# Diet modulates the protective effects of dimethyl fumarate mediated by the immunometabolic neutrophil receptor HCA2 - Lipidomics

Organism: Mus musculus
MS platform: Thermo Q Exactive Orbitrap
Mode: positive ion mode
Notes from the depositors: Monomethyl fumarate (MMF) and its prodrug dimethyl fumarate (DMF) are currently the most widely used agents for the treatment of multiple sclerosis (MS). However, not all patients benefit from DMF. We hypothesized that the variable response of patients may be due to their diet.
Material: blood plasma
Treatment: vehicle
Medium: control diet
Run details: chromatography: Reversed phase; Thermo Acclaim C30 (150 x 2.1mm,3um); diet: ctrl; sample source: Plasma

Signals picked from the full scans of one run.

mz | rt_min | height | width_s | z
919.7357 | 18.65 | 3.0e6 | 20 | 1
893.7196 | 18.65 | 2.7e6 | 10 | 1
914.7791 | 18.65 | 2.6e6 | 23 | 1
958.7618 | 18.65 | 3.9e5 | 21 | 1
930.7883 | 18.65 | 2.2e5 | 21 | 1
1820.3948 | 18.65 | 1.8e5 | 12 | 1
845.6612 | 18.68 | 1.6e6 | 23 | 1
937.6666 | 18.68 | 1.6e6 | 18 | 1
1142.3658 | 18.68 | 1.3e6 | 10 | 1
1277.3520 | 18.68 | 8.0e5 | 11 | 1
1276.3511 | 18.68 | 6.2e5 | 8 | -
814.6903 | 18.68 | 5.9e5 | 26 | -
819.6477 | 18.68 | 4.4e5 | 11 | 1
887.6509 | 18.68 | 4.1e5 | 16 | -
965.7237 | 18.68 | 2.5e5 | 10 | -
956.8011 | 18.68 | 2.1e5 | 18 | 1
717.5998 | 18.68 | 1.9e5 | 21 | -
861.6368 | 18.68 | 1.8e5 | 16 | 1
897.7481 | 18.72 | 1.4e6 | 24 | 1
990.7520 | 18.72 | 1.1e6 | 11 | 1
923.7638 | 18.72 | 9.1e5 | 31 | 1
995.7082 | 18.72 | 8.0e5 | 11 | 1
913.6661 | 18.75 | 2.0e6 | 23 | 1
871.7353 | 18.78 | 9.6e5 | 18 | 1
889.6893 | 18.78 | 8.5e5 | 11 | -
863.6705 | 18.78 | 8.0e5 | 11 | 1
595.4703 | 18.78 | 6.2e5 | 13 | 1
961.7646 | 18.78 | 4.1e5 | 25 | -
615.4972 | 18.78 | 2.7e5 | 23 | -
883.6768 | 18.78 | 2.5e5 | 27 | 1
648.8909 | 18.78 | 2.2e5 | 80 | -
1101.6550 | 18.78 | 2.0e5 | 21 | -
702.8624 | 18.78 | 1.8e5 | 37 | -
901.7078 | 18.78 | 1.8e5 | 16 | -
712.6426 | 18.78 | 1.7e5 | 15 | -
578.5210 | 18.78 | 1.6e5 | 31 | -
784.8659 | 18.78 | 1.5e5 | 83 | -
888.7635 | 18.83 | 2.5e6 | 23 | 1
597.4858 | 18.83 | 2.3e6 | 11 | 1
636.6629 | 18.83 | 1.8e6 | 12 | 1
